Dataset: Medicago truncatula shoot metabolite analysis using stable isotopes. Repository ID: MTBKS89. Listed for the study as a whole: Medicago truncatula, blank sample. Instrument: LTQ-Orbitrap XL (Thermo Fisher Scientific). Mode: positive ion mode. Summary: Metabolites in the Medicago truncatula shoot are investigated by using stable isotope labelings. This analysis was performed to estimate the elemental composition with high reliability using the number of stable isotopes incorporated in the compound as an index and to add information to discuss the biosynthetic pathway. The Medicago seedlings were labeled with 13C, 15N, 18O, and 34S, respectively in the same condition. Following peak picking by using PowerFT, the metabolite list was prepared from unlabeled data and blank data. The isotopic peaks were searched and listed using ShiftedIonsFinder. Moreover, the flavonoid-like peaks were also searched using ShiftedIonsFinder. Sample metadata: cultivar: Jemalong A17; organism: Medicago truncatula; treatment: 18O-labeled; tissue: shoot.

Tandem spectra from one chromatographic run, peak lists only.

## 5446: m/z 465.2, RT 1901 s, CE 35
171.1 734; 172.2 186; 341.5 170; 407.4 172; 421.3 174; 429.0 184; 445.3 327; 446.4 440; 447.1 999; 456.1 159

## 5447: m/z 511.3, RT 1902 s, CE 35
186.0 135; 203.1 123; 217.4 110; 218.0 999; 233.1 399; 275.2 102; 289.2 221; 347.3 192; 363.3 167; 405.2 209

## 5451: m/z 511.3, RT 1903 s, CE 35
186.0 174; 215.9 162; 217.4 173; 218.0 999; 233.2 409; 275.5 224; 289.3 167; 347.3 175; 363.2 175; 405.1 210

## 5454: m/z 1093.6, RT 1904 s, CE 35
316.6 263; 708.5 412; 780.0 317; 780.6 252; 886.4 500; 900.6 227; 947.3 263; 978.4 689; 1049.5 999; 1075.3 387

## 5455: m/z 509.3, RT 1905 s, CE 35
186.0 356; 216.0 999; 218.0 780; 231.1 299; 233.2 402; 405.0 272; 447.2 288; 465.2 395; 473.2 274; 491.2 489

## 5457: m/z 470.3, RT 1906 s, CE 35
204.9 807; 231.1 756; 249.1 532; 303.1 783; 303.9 273; 327.1 254; 345.2 999; 361.1 352; 362.8 979; 379.0 398

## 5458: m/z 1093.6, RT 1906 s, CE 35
524.3 556; 601.5 461; 701.7 523; 713.9 762; 775.6 437; 803.4 880; 830.9 458; 961.2 999; 1008.4 666; 1015.6 473

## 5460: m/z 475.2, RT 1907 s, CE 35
212.9 68; 214.1 41; 241.2 38; 287.1 79; 343.2 242; 344.0 30; 387.3 117; 401.2 50; 417.2 999; 431.5 26

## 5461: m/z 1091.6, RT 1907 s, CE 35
572.5 280; 730.6 347; 842.3 369; 884.0 476; 909.9 252; 968.1 414; 1003.7 331; 1016.5 999; 1023.5 373; 1082.8 284

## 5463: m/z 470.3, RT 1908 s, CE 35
205.0 694; 231.1 543; 249.1 451; 303.1 619; 304.0 238; 327.1 149; 345.0 999; 361.1 284; 362.8 828; 379.0 425

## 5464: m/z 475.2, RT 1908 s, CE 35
212.8 57; 214.0 33; 241.2 44; 287.1 89; 343.2 246; 343.9 31; 373.2 30; 387.4 116; 401.3 44; 417.2 999

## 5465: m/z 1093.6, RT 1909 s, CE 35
603.7 603; 699.8 715; 710.8 751; 815.6 477; 820.8 637; 947.2 538; 985.5 999; 1028.7 695; 1058.9 633; 1072.0 519

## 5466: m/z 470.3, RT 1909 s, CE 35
231.0 592; 232.1 375; 250.1 382; 304.9 446; 346.2 867; 362.6 539; 363.9 610; 425.4 470; 427.4 777; 453.3 999

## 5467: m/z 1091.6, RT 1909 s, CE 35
594.4 271; 732.6 169; 792.1 166; 843.7 214; 929.3 399; 949.2 425; 1033.0 169; 1047.5 346; 1059.3 999; 1063.2 154

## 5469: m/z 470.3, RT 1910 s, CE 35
204.9 750; 231.2 517; 249.0 376; 303.1 569; 304.0 163; 345.1 999; 361.1 330; 362.8 914; 379.0 434; 397.1 136

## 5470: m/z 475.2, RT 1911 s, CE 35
212.9 63; 241.2 35; 287.2 72; 343.2 245; 344.1 24; 373.4 25; 387.3 107; 401.2 50; 417.3 999

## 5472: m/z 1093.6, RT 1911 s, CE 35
650.7 420; 749.5 606; 785.2 446; 828.1 457; 886.4 386; 917.4 518; 967.3 827; 1017.4 935; 1072.1 999; 1075.7 651

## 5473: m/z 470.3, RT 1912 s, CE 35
233.2 706; 303.1 757; 344.9 621; 346.6 597; 347.4 817; 365.0 999; 381.3 792; 451.7 674; 454.6 656; 463.2 702

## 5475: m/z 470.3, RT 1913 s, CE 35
204.9 671; 231.1 461; 249.1 321; 303.2 472; 345.0 906; 361.1 260; 362.8 999; 379.1 363; 397.0 166; 452.7 153

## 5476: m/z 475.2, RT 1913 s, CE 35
212.9 55; 241.1 43; 287.2 59; 289.2 29; 343.2 252; 344.0 21; 387.3 118; 401.3 73; 417.3 999

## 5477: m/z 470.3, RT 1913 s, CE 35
304.2 322; 346.1 329; 362.2 333; 363.1 509; 363.8 999; 427.3 522; 429.8 410; 451.1 378; 452.7 308; 453.4 609

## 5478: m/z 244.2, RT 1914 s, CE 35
226.2 999

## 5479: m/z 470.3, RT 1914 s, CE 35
204.9 540; 233.1 259; 305.5 404; 347.2 530; 364.3 547; 365.1 747; 380.6 312; 381.3 251; 429.3 272; 454.4 999

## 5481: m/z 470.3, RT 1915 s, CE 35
204.8 656; 231.1 370; 249.0 341; 303.1 456; 345.1 807; 361.1 258; 362.2 320; 362.9 999; 379.0 448; 396.8 241

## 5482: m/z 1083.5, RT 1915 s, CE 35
721.1 573; 775.4 999; 863.5 436; 881.4 847; 907.1 557; 920.4 510; 921.2 467; 1017.5 524; 1060.7 903; 1064.5 470

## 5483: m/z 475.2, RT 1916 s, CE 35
212.9 48; 287.2 73; 289.1 23; 343.2 233; 343.9 30; 373.3 25; 387.3 99; 401.2 68; 417.3 999; 456.9 27

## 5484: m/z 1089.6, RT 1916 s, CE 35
722.4 176; 781.1 479; 798.2 202; 847.7 455; 873.2 227; 876.3 321; 943.2 221; 959.8 210; 1052.5 260; 1069.8 999

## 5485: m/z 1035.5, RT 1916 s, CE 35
610.4 903; 711.6 999; 767.5 526; 798.3 420; 807.2 504; 859.6 509; 873.6 535; 954.3 662; 991.5 507; 1016.7 940

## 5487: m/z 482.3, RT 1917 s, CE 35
216.9 98; 231.0 38; 359.2 54; 376.9 44; 428.4 31; 429.0 76; 446.9 847; 463.3 53; 463.9 35; 464.8 999

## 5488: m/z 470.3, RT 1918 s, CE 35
204.8 343; 231.1 287; 249.0 317; 303.0 186; 326.9 166; 345.1 681; 362.8 999; 378.9 418; 396.9 197; 452.5 304

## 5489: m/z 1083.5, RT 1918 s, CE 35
457.2 877; 687.2 642; 739.3 608; 881.5 771; 991.4 497; 1011.4 459; 1024.1 891; 1039.7 887; 1064.8 999; 1065.5 999

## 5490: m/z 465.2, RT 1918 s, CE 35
171.2 500; 217.0 130; 291.2 84; 358.9 100; 405.3 104; 407.3 113; 421.4 103; 428.5 113; 446.9 999; 447.7 232

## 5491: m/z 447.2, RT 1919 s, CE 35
171.2 194; 230.9 564; 313.3 180; 359.1 296; 389.3 919; 390.3 207; 401.5 196; 403.2 337; 428.4 527; 429.2 999

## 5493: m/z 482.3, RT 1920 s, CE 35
217.1 87; 231.1 32; 248.9 27; 359.0 72; 377.0 38; 428.9 73; 446.4 230; 447.0 619; 463.5 45; 464.8 999

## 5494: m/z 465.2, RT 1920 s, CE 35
171.2 288; 172.4 96; 216.9 86; 231.1 72; 377.4 97; 383.3 109; 407.3 117; 421.3 157; 429.1 146; 447.0 999

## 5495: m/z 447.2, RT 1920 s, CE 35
231.1 365; 359.1 404; 361.1 144; 365.5 161; 366.4 149; 389.2 538; 401.3 339; 403.2 202; 427.6 238; 429.2 999

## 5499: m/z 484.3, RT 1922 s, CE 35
230.9 180; 248.9 999; 282.1 325; 284.1 134; 304.7 143; 446.9 67; 448.0 196; 464.9 119; 465.9 313; 466.8 136

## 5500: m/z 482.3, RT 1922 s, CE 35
217.1 95; 231.0 45; 401.3 43; 423.3 64; 428.9 51; 446.3 114; 446.9 540; 454.4 51; 463.4 58; 464.8 999

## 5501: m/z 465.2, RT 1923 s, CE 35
171.2 511; 216.8 128; 291.1 141; 377.2 126; 407.3 164; 419.3 270; 421.0 476; 429.3 140; 445.4 166; 447.0 999

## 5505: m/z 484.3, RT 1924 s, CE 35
230.9 167; 248.9 999; 266.6 44; 282.0 332; 284.1 121; 304.1 24; 304.7 102; 392.7 42; 465.9 32

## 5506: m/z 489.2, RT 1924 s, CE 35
287.1 999; 357.2 155; 387.4 48; 401.2 98; 431.3 366; 445.3 21

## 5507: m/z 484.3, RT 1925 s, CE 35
231.0 206; 232.0 77; 249.0 999; 250.1 295; 282.1 270; 283.1 132; 284.0 99; 285.1 62; 304.8 82; 305.9 52

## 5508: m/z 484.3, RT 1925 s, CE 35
231.0 120; 233.1 233; 249.0 463; 250.2 286; 251.1 999; 268.4 68; 283.3 90; 284.1 520; 286.1 156; 306.9 105

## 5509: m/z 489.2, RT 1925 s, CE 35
287.1 999; 288.1 672; 357.2 84; 358.3 181; 388.3 70; 401.3 51; 402.3 120; 431.3 116; 432.3 506

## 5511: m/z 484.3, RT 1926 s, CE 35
231.0 157; 248.9 999; 265.0 21; 266.8 23; 282.1 346; 284.0 123; 304.8 114; 392.7 50

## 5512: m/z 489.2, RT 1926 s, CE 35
287.1 999; 357.2 149; 387.3 53; 401.2 99; 431.3 385

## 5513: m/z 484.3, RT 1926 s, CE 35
230.9 165; 232.1 57; 248.9 999; 250.0 274; 266.9 46; 282.1 270; 283.1 100; 284.2 135; 304.4 45; 305.0 58

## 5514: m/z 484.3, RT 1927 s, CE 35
231.0 105; 232.2 90; 233.1 140; 249.0 498; 250.0 251; 251.1 999; 283.2 85; 284.2 531; 286.2 161; 307.0 82

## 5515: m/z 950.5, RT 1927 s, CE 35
362.3 115; 457.3 180; 612.4 194; 795.4 105; 904.5 231; 906.7 999; 914.3 221; 930.4 468; 931.9 289; 933.6 270

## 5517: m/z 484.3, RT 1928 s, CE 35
231.0 171; 249.0 999; 266.6 53; 282.2 347; 284.1 140; 304.9 84; 392.7 41

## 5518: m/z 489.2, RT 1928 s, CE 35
287.2 999; 357.2 147; 387.3 50; 401.2 80; 431.3 396

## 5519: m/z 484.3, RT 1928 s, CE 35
230.9 246; 248.0 67; 249.0 999; 250.0 174; 266.4 51; 282.1 398; 283.0 77; 284.1 135; 305.0 118; 392.7 65

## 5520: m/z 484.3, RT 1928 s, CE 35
231.0 103; 232.2 80; 233.1 195; 249.0 510; 250.2 278; 251.1 999; 283.2 68; 284.1 496; 286.1 176; 307.0 95

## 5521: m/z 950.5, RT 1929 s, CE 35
393.8 574; 738.3 412; 789.8 681; 863.7 281; 891.3 380; 906.5 999; 907.5 979; 918.1 372; 931.1 294; 933.3 581

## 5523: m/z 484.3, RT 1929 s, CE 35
231.0 173; 248.9 999; 266.7 31; 282.1 331; 284.1 132; 304.8 120; 392.0 24; 392.8 43; 396.1 21

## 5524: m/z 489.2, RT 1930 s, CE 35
287.1 999; 357.2 144; 387.3 53; 401.2 90; 431.3 385

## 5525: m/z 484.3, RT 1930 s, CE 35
231.0 191; 232.0 79; 248.9 999; 250.0 312; 282.1 285; 283.1 153; 284.1 132; 285.2 52; 304.8 78; 393.6 58

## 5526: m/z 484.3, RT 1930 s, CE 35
231.1 105; 232.2 76; 233.1 204; 249.0 449; 250.1 343; 251.1 999; 283.2 110; 284.1 452; 286.2 173; 306.8 98

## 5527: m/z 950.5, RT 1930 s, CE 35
672.7 999; 682.4 681; 743.4 505; 874.9 830; 931.7 963; 933.7 372

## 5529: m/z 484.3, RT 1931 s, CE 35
230.9 175; 249.0 999; 266.6 44; 282.1 362; 284.1 154; 304.2 25; 304.9 94; 392.3 45; 393.0 20; 396.0 21

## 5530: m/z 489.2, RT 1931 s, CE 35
287.2 999; 357.2 165; 387.4 48; 401.4 93; 431.3 380

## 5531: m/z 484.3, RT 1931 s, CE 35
231.1 235; 232.1 137; 248.4 280; 249.1 999; 250.0 788; 282.1 406; 283.0 398; 284.2 116; 285.1 100; 304.9 115

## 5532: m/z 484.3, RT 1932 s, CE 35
231.0 137; 233.1 219; 249.0 462; 250.2 417; 251.0 999; 282.1 74; 283.3 134; 284.1 512; 286.1 155; 306.8 103

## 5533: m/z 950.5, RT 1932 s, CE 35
331.3 390; 525.3 314; 534.5 277; 565.4 226; 771.6 288; 804.3 486; 805.5 999; 835.8 414; 906.2 402; 921.5 163

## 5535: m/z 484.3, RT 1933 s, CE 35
230.9 175; 248.9 999; 266.9 34; 282.1 327; 284.1 121; 304.8 102; 392.7 46

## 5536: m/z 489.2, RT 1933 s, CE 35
287.1 999; 357.3 159; 387.3 55; 401.2 101; 431.3 375

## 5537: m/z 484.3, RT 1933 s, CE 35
231.0 170; 232.1 123; 248.9 999; 250.0 548; 282.1 268; 283.1 230; 284.1 127; 305.1 71; 306.0 69; 393.1 61

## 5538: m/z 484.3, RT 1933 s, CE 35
231.1 118; 233.1 173; 249.1 468; 250.3 387; 251.1 999; 283.1 88; 284.1 477; 286.1 192; 306.7 144; 394.6 75

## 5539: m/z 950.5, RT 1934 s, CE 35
470.3 455; 486.5 522; 681.5 771; 788.8 999; 805.6 534; 874.8 605; 896.3 800; 906.6 789; 907.7 554; 932.5 600

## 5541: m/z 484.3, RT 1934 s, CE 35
231.0 191; 248.9 999; 266.4 30; 282.0 322; 284.1 127; 304.9 108; 322.7 20; 392.2 26; 392.8 32; 396.0 21

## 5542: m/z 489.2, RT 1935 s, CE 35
287.1 999; 357.2 155; 387.3 57; 401.2 98; 431.3 407

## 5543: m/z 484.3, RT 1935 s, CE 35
231.0 224; 248.4 143; 249.0 999; 250.1 54; 266.4 36; 282.1 347; 284.2 137; 304.4 29; 305.0 123; 392.6 48

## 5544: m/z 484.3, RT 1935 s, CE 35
231.0 107; 233.0 181; 248.9 400; 250.0 187; 251.1 999; 282.0 63; 283.0 73; 284.1 484; 286.1 144; 306.4 72

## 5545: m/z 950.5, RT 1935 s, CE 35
520.4 646; 540.6 813; 678.6 643; 732.3 744; 748.2 711; 821.7 759; 868.9 880; 906.8 739; 932.5 999; 936.3 593

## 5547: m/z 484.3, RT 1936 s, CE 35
231.0 218; 248.5 213; 249.2 999; 250.1 21; 265.0 26; 266.9 34; 282.1 392; 284.2 158; 304.8 124; 392.6 53

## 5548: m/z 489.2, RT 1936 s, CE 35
287.1 999; 357.2 150; 387.4 49; 401.3 89; 431.3 384

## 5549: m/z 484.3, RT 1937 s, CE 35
231.0 173; 249.0 999; 250.1 116; 265.0 38; 266.7 53; 282.1 254; 283.1 42; 284.1 129; 304.8 95; 322.7 38

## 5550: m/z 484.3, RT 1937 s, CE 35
231.0 125; 233.1 196; 248.9 405; 250.2 320; 251.1 999; 283.2 100; 284.1 558; 286.1 199; 304.8 59; 306.9 112

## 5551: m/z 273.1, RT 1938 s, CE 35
199.1 371; 201.2 90; 215.2 49; 229.1 465; 230.1 39; 243.1 999; 244.5 109; 245.1 957; 246.1 41; 273.1 68

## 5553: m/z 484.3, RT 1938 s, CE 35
231.0 162; 248.9 999; 266.2 22; 266.8 26; 282.0 268; 284.2 120; 304.8 102; 392.6 33

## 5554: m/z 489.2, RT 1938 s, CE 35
287.1 999; 357.2 169; 387.3 48; 401.2 91; 431.3 387

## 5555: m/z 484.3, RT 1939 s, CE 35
231.0 166; 232.1 130; 249.0 999; 250.1 506; 282.1 340; 283.1 209; 284.1 137; 285.1 125; 305.0 64; 467.2 62

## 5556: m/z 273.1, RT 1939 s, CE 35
199.1 391; 201.2 115; 215.2 53; 229.1 500; 230.2 59; 231.2 56; 243.1 999; 244.2 87; 245.1 985; 273.3 59

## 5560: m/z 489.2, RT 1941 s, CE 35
287.1 999; 357.2 161; 387.3 52; 401.3 127; 431.3 419; 445.3 29

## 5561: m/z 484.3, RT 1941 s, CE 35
230.9 238; 232.1 119; 248.9 999; 250.1 454; 282.2 283; 283.2 222; 304.8 101; 305.9 109; 441.4 130; 467.2 100

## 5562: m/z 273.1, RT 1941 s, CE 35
199.1 406; 201.2 117; 229.1 461; 230.2 80; 231.1 95; 243.1 999; 245.2 954; 252.1 112; 255.2 76; 260.8 77

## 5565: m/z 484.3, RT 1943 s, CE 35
231.0 202; 248.9 999; 282.0 299; 284.2 120; 305.0 80; 351.1 108; 352.1 47; 392.7 45; 465.3 93; 466.1 58

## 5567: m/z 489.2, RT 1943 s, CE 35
287.1 999; 357.2 166; 387.3 68; 401.3 119; 431.3 458; 444.5 34; 445.4 47; 471.2 24

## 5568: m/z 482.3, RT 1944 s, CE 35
193.0 90; 217.1 61; 231.0 231; 249.0 318; 265.1 316; 335.2 65; 350.6 459; 351.2 999; 464.2 110; 464.9 129

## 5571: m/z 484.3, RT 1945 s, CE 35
231.0 226; 248.9 999; 265.0 82; 282.1 227; 284.2 103; 304.8 76; 351.0 365; 352.1 152; 353.1 130; 465.8 99

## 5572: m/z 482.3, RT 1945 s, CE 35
158.9 23; 192.9 49; 231.0 177; 248.4 43; 249.1 167; 265.0 183; 315.1 35; 351.0 999; 463.7 32; 464.4 56

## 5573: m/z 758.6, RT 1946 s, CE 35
496.6 32; 502.9 23; 672.4 42; 673.6 21; 712.6 42; 713.4 195; 714.5 999; 715.5 713; 739.6 26; 740.5 52

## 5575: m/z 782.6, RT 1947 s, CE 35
413.1 330; 469.1 339; 676.4 349; 693.3 319; 722.5 999; 723.4 512; 731.8 314; 738.4 855; 739.3 396; 764.3 463

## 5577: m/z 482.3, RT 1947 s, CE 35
216.9 85; 231.0 204; 249.1 257; 265.0 199; 350.4 162; 351.1 999; 352.1 72; 383.3 129; 463.5 80; 464.9 180

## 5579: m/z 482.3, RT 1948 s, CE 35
231.0 260; 247.9 75; 249.1 999; 251.0 105; 282.2 321; 284.0 145; 304.8 104; 352.2 69; 353.1 228; 466.4 82

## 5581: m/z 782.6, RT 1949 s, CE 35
397.3 292; 460.5 213; 641.4 237; 676.3 507; 681.6 221; 722.5 381; 723.4 999; 736.2 231; 738.4 326; 750.3 204

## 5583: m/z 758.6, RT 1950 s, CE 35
553.2 91; 671.3 78; 712.8 182; 713.5 884; 714.5 354; 715.5 999; 716.5 155; 738.5 77; 739.4 134; 740.6 152

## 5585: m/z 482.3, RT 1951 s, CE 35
193.0 72; 231.1 218; 248.9 425; 265.0 301; 350.6 241; 351.2 999; 384.5 69; 401.2 56; 438.7 62; 464.0 77

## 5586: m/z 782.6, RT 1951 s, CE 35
502.6 787; 520.5 506; 526.5 684; 676.2 864; 722.1 591; 723.3 999; 735.9 439; 736.9 607; 763.9 926; 764.5 878

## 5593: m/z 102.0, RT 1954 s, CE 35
60.0 999; 75.0 52; 81.8 667; 85.9 73; 90.7 427; 91.4 20; 102.2 44

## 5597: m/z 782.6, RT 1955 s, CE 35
569.6 209; 611.4 175; 722.9 314; 723.7 999; 738.6 335; 739.4 269; 746.4 233; 760.9 493; 764.1 178; 765.2 178

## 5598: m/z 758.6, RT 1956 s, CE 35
432.5 98; 555.3 96; 564.7 169; 628.2 142; 671.3 116; 683.7 89; 701.3 105; 715.3 999; 716.6 119; 741.2 162

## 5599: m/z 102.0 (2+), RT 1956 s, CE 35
59.9 999; 75.0 34; 81.8 848; 86.0 62; 90.8 486; 102.3 30; 111.2 21

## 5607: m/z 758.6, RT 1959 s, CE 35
520.4 281; 553.2 396; 564.5 245; 628.3 338; 712.5 322; 713.4 999; 714.4 309; 715.5 600; 739.4 326; 740.3 274

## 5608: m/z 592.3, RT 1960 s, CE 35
231.1 334; 249.1 280; 303.2 173; 305.1 847; 321.1 523; 322.9 191; 339.0 364; 356.9 256; 573.8 215; 574.7 999

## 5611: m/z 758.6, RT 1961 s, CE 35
432.5 121; 476.4 214; 477.5 127; 502.7 128; 520.6 390; 608.7 155; 628.4 349; 701.4 272; 715.5 999; 741.3 167

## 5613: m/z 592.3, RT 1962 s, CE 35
231.0 831; 249.0 612; 303.1 391; 305.0 999; 321.0 558; 323.0 277; 339.0 496; 356.8 575; 573.7 203; 575.0 476

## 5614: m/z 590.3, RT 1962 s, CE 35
231.0 664; 248.9 494; 303.2 575; 305.2 424; 319.2 272; 321.1 283; 337.1 211; 357.0 203; 572.4 999; 573.1 379

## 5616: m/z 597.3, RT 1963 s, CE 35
182.8 175; 271.1 161; 289.2 693; 303.9 999; 319.1 603; 347.1 377; 363.2 169; 375.2 280; 433.3 300; 491.1 327

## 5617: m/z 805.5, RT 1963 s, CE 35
479.4 143; 603.4 187; 621.5 149; 745.4 810; 746.4 327; 760.5 179; 761.5 999; 769.1 208; 786.7 179; 787.4 154

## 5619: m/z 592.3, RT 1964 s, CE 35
231.0 838; 249.0 437; 303.1 402; 305.1 999; 321.0 593; 323.0 315; 339.0 623; 356.9 671; 573.4 183; 574.6 699

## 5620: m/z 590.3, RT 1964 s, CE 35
230.8 530; 248.9 490; 303.1 445; 305.2 274; 319.2 169; 337.0 265; 423.5 188; 503.6 173; 571.6 516; 572.5 999

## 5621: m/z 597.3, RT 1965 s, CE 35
229.1 206; 289.0 893; 304.0 999; 305.1 205; 319.1 706; 347.1 354; 363.3 214; 375.2 372; 433.2 336; 491.1 357

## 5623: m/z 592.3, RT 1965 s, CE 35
182.8 243; 227.2 202; 287.2 669; 302.0 999; 317.1 578; 345.2 202; 373.2 328; 431.1 295; 489.2 299; 575.6 304

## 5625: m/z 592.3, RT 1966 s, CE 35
231.0 967; 248.9 624; 303.2 345; 305.1 999; 321.2 487; 322.7 374; 339.0 593; 357.0 487; 573.8 367; 574.7 654

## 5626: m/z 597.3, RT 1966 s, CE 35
182.8 176; 229.1 186; 289.2 688; 303.9 999; 319.1 602; 347.1 296; 363.2 158; 375.2 298; 433.2 278; 491.1 340

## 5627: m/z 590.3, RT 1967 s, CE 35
201.2 280; 231.0 788; 249.1 521; 303.2 625; 305.2 286; 321.1 460; 488.2 246; 563.5 307; 571.6 586; 572.7 999

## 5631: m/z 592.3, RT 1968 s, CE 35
230.9 886; 249.0 746; 303.1 332; 305.1 999; 321.1 556; 322.7 391; 339.0 549; 357.0 460; 574.0 431; 574.9 545
